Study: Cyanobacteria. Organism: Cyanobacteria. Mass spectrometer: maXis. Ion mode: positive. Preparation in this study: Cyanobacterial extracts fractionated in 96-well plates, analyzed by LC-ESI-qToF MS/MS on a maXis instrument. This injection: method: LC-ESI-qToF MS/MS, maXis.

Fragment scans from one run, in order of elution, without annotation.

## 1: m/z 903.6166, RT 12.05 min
|Ion m/z|Relative|
|---:|---:|
|226.9515|1000|
|627.2307|416|
|498.9019|396|
|567.2151|351|
|362.9248|328|
|430.9134|308|
|634.8656|297|
|626.2383|249|
|158.9630|220|
|628.2360|218|

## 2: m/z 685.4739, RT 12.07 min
|Ion m/z|Relative|
|---:|---:|
|683.4327|1000|
|158.9648|121|
|526.3082|91|
|150.1333|89|
|609.4687|88|
|419.2208|86|
|615.3193|83|
|226.9500|81|
|332.1788|78|
|411.3249|78|

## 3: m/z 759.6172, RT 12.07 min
|Ion m/z|Relative|
|---:|---:|
|647.4521|1000|
|648.4453|804|
|158.9623|566|
|535.3181|546|
|756.4625|538|
|430.9223|511|
|199.8075|462|
|294.9410|462|
|692.5978|440|
|757.5820|434|

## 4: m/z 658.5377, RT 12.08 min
|Ion m/z|Relative|
|---:|---:|
|225.0757|1000|
|489.3166|688|
|207.0649|544|
|601.4458|522|
|468.3276|430|
|549.3365|430|
|490.3165|386|
|602.4565|364|
|226.9557|338|
|161.0576|327|

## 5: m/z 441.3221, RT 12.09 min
|Ion m/z|Relative|
|---:|---:|
|439.2451|1000|
|438.2420|944|
|275.1058|580|
|371.8155|568|
|439.1493|534|
|111.0833|523|
|315.1559|523|
|304.9936|500|
|372.1559|500|
|167.0132|477|

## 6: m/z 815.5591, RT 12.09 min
|Ion m/z|Relative|
|---:|---:|
|226.9499|1000|
|150.1274|563|
|270.9742|285|
|813.4462|259|
|158.9637|241|
|304.9814|226|
|379.9409|207|
|663.4744|204|
|200.9569|185|
|772.5333|178|

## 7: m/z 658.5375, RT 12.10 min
|Ion m/z|Relative|
|---:|---:|
|225.0755|1000|
|546.3730|931|
|490.3181|431|
|207.0658|417|
|226.9517|382|
|179.0649|377|
|189.0528|377|
|602.4456|348|
|601.4420|319|
|434.2475|309|

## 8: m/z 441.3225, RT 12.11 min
|Ion m/z|Relative|
|---:|---:|
|439.2457|1000|
|438.2358|688|
|226.9723|602|
|399.1306|602|
|359.1956|581|
|266.9747|559|
|145.1233|548|
|406.7084|548|
|135.0021|516|
|408.4601|505|

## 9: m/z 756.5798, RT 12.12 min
|Ion m/z|Relative|
|---:|---:|
|647.4471|1000|
|517.3079|459|
|226.9513|394|
|696.5101|366|
|535.3265|345|
|648.4569|342|
|265.9613|285|
|754.4247|276|
|253.0723|268|
|673.3270|268|

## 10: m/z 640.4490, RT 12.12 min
|Ion m/z|Relative|
|---:|---:|
|226.9535|1000|
|569.3192|698|
|259.1124|595|
|638.6267|517|
|638.5032|474|
|638.6846|466|
|622.4386|448|
|438.1906|440|
|469.7370|431|
|501.4614|422|

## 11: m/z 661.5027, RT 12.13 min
|Ion m/z|Relative|
|---:|---:|
|658.4980|1000|
|225.0755|503|
|659.5003|463|
|437.2162|432|
|546.3752|310|
|207.0619|296|
|208.0658|238|
|548.3762|214|
|489.3127|211|
|240.1678|197|

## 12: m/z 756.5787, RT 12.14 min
|Ion m/z|Relative|
|---:|---:|
|647.4465|1000|
|535.3190|603|
|648.4483|459|
|226.9482|419|
|696.5218|296|
|536.3273|260|
|644.4136|227|
|320.1607|215|
|584.3859|201|
|517.3209|169|

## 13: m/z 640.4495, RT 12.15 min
|Ion m/z|Relative|
|---:|---:|
|226.9566|1000|
|283.2626|1000|
|241.1712|770|
|200.9526|743|
|265.9644|743|
|375.2038|689|
|109.1037|662|
|468.8531|649|
|228.0258|635|
|572.3109|635|

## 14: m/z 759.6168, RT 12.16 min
|Ion m/z|Relative|
|---:|---:|
|647.4465|1000|
|648.4482|535|
|756.5303|443|
|535.3250|399|
|757.5376|270|
|536.3260|166|
|226.9514|157|
|362.9261|150|
|649.4552|141|
|423.2003|140|

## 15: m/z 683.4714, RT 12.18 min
|Ion m/z|Relative|
|---:|---:|
|226.9493|1000|
|430.9223|545|
|440.8733|359|
|408.9309|345|
|613.3386|345|
|281.0466|331|
|614.3539|324|
|674.9133|324|
|135.0137|317|
|495.2531|317|

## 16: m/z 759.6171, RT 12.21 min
|Ion m/z|Relative|
|---:|---:|
|647.4512|1000|
|756.5394|633|
|648.4478|441|
|535.3229|311|
|757.5370|191|
|649.4547|178|
|488.8799|146|
|423.1962|140|
|536.3313|133|
|757.0292|116|

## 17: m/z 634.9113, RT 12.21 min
|Ion m/z|Relative|
|---:|---:|
|226.9510|1000|
|362.9233|716|
|158.9629|577|
|430.9159|479|
|294.9359|264|
|499.9032|228|
|498.9049|173|
|228.9534|162|
|569.3184|133|
|217.1070|131|

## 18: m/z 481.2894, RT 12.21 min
|Ion m/z|Relative|
|---:|---:|
|441.2943|1000|
|372.1765|325|
|442.2938|325|
|378.1975|301|
|446.2931|283|
|333.2499|277|
|303.1580|271|
|227.1404|259|
|443.3257|253|
|229.0610|241|

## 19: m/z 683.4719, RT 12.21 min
|Ion m/z|Relative|
|---:|---:|
|226.9507|1000|
|430.9020|747|
|613.3367|747|
|447.8921|701|
|311.9347|655|
|651.3916|644|
|346.2420|609|
|552.3312|598|
|516.9003|563|
|430.9309|552|

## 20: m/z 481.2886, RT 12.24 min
|Ion m/z|Relative|
|---:|---:|
|441.2988|1000|
|478.2814|541|
|442.2928|408|
|479.2888|337|
|158.9621|306|
|479.7708|287|
|397.2324|274|
|151.0320|267|
|226.9543|267|
|331.1713|267|

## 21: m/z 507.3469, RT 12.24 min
|Ion m/z|Relative|
|---:|---:|
|437.2314|1000|
|226.9534|593|
|441.2974|536|
|487.3636|429|
|291.2397|421|
|504.2993|421|
|251.1183|393|
|254.1549|386|
|253.1375|379|
|496.9528|379|

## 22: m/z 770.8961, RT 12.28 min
|Ion m/z|Relative|
|---:|---:|
|226.9510|1000|
|498.9028|389|
|430.9138|220|
|566.8850|205|
|158.9615|134|
|227.9555|99|
|294.9318|89|
|634.8785|86|
|567.8874|81|
|431.9150|77|

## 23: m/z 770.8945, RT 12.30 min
|Ion m/z|Relative|
|---:|---:|
|226.9506|1000|
|498.9012|465|
|362.9299|426|
|430.9126|319|
|158.9654|312|
|566.8879|202|
|108.0824|155|
|634.8741|148|
|265.9579|137|
|634.9380|120|

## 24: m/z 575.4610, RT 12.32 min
|Ion m/z|Relative|
|---:|---:|
|463.3062|1000|
|351.1761|708|
|173.0801|428|
|573.8427|337|
|573.5699|304|
|215.1318|263|
|441.2950|263|
|572.5739|255|
|573.3309|251|
|565.9249|243|

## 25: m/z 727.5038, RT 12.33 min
|Ion m/z|Relative|
|---:|---:|
|685.4385|1000|
|686.4483|597|
|687.4300|398|
|724.6649|320|
|158.9651|315|
|459.9112|304|
|432.9195|298|
|200.9482|293|
|480.9436|287|
|182.9514|282|

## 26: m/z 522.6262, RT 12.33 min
|Ion m/z|Relative|
|---:|---:|
|520.5785|1000|
|465.5179|562|
|282.3136|500|
|320.1637|500|
|283.1053|490|
|319.8932|490|
|520.3392|490|
|298.3499|479|
|317.9527|479|
|162.9436|459|

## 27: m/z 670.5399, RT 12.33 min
|Ion m/z|Relative|
|---:|---:|
|446.2523|1000|
|226.9507|920|
|362.9227|749|
|558.3766|594|
|667.4016|535|
|559.3783|514|
|158.9649|406|
|311.2935|389|
|668.4045|376|
|122.0973|351|

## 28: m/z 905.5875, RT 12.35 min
|Ion m/z|Relative|
|---:|---:|
|226.9496|1000|
|627.2345|683|
|567.2114|539|
|626.2223|412|
|569.2141|367|
|158.9600|301|
|629.2371|299|
|903.5555|295|
|566.8899|285|
|634.8789|285|

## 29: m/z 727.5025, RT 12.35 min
|Ion m/z|Relative|
|---:|---:|
|685.4338|1000|
|686.4333|872|
|265.9639|455|
|575.4087|321|
|301.2233|294|
|487.3011|289|
|196.0916|273|
|226.9520|273|
|658.4026|262|
|724.4385|257|

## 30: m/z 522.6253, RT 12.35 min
|Ion m/z|Relative|
|---:|---:|
|520.5818|1000|
|270.3176|604|
|385.1832|486|
|518.3387|396|
|404.9156|375|
|518.2662|347|
|268.3024|340|
|282.3253|333|
|519.8141|333|
|424.7757|326|

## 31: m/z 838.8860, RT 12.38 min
|Ion m/z|Relative|
|---:|---:|
|226.9503|1000|
|566.8902|283|
|158.9645|279|
|702.8662|248|
|430.9148|177|
|362.9315|154|
|634.8719|96|
|703.8591|91|
|772.8958|86|
|494.5487|76|

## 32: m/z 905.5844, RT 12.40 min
|Ion m/z|Relative|
|---:|---:|
|226.9494|1000|
|627.2344|693|
|567.2104|679|
|903.5630|553|
|626.2278|525|
|568.2162|307|
|628.2347|288|
|634.8677|288|
|629.2330|239|
|702.8607|239|

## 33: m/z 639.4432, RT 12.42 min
|Ion m/z|Relative|
|---:|---:|
|569.3137|1000|
|226.9458|899|
|637.3991|566|
|573.8349|535|
|283.2560|505|
|338.3732|485|
|195.1259|475|
|259.1217|475|
|504.9340|475|
|158.9646|454|

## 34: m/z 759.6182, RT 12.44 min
|Ion m/z|Relative|
|---:|---:|
|647.4479|1000|
|535.3250|363|
|648.4489|229|
|756.5256|187|
|757.4645|158|
|536.3290|143|
|517.3124|130|
|649.4584|127|
|756.4605|102|
|757.0257|101|

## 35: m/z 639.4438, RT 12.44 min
|Ion m/z|Relative|
|---:|---:|
|569.3149|1000|
|637.4323|691|
|570.3175|585|
|637.3581|585|
|447.9124|496|
|311.2988|480|
|356.3495|463|
|605.9113|463|
|583.8706|431|
|283.2535|407|

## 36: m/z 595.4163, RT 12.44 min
|Ion m/z|Relative|
|---:|---:|
|282.3117|1000|
|492.5443|936|
|526.2988|752|
|252.8840|688|
|525.2917|624|
|226.9532|615|
|509.2856|587|
|294.9599|569|
|259.9810|560|
|562.3279|523|

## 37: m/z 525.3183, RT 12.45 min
|Ion m/z|Relative|
|---:|---:|
|522.5944|1000|
|523.5999|504|
|522.5557|457|
|282.3122|160|
|523.2707|152|
|508.2939|137|
|287.3266|135|
|226.9570|125|
|254.2896|125|
|313.2013|122|

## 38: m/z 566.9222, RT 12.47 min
|Ion m/z|Relative|
|---:|---:|
|226.9519|1000|
|362.9251|891|
|430.9159|534|
|158.9637|508|
|294.9385|303|
|522.5610|182|
|564.6041|147|
|364.9306|125|
|510.5483|111|
|90.9749|103|

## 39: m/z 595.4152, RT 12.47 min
|Ion m/z|Relative|
|---:|---:|
|282.3113|1000|
|226.9482|727|
|526.2795|702|
|525.2880|694|
|492.5637|661|
|254.2815|620|
|593.2981|545|
|294.9633|521|
|538.6069|512|
|513.2274|430|

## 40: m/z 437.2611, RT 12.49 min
|Ion m/z|Relative|
|---:|---:|
|434.2906|1000|
|149.0281|709|
|293.1784|646|
|434.1916|532|
|406.2144|507|
|435.2797|507|
|178.9971|494|
|320.8625|494|
|206.8531|481|
|301.9666|481|

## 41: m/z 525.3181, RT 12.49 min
|Ion m/z|Relative|
|---:|---:|
|522.5918|1000|
|523.5958|652|
|184.8831|194|
|189.0990|162|
|523.7311|143|
|311.1969|127|
|321.8673|120|
|265.9673|116|
|268.3027|111|
|408.3028|111|

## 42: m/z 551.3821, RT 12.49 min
|Ion m/z|Relative|
|---:|---:|
|481.2556|1000|
|464.5157|526|
|226.9482|462|
|548.5671|434|
|549.2755|387|
|549.5909|364|
|420.0233|341|
|482.2726|324|
|298.3601|312|
|243.9512|306|

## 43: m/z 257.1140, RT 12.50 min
|Ion m/z|Relative|
|---:|---:|
|184.1214|1000|
|255.1798|911|
|199.1046|786|
|151.9454|714|
|255.1168|696|
|184.0728|678|
|215.0530|643|
|242.0557|643|

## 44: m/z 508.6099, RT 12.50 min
|Ion m/z|Relative|
|---:|---:|
|226.9508|1000|
|257.1999|962|
|265.9868|962|
|135.0436|943|
|344.1375|925|
|231.7793|887|
|469.3311|887|
|505.3275|868|
|214.1230|811|
|371.1555|811|

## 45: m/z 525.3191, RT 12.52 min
|Ion m/z|Relative|
|---:|---:|
|525.3167|1000|
|522.6263|589|
|523.6324|532|
|522.5825|202|
|523.5939|165|
|523.3140|124|
|184.8945|100|
|226.9603|100|
|270.3325|92|
|266.9932|70|

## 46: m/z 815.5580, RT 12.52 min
|Ion m/z|Relative|
|---:|---:|
|815.5563|1000|
|226.9641|344|
|498.9192|279|
|150.1317|187|
|362.9476|164|
|398.8830|125|
|265.9877|117|
|447.9285|117|
|354.2394|111|
|534.5105|109|
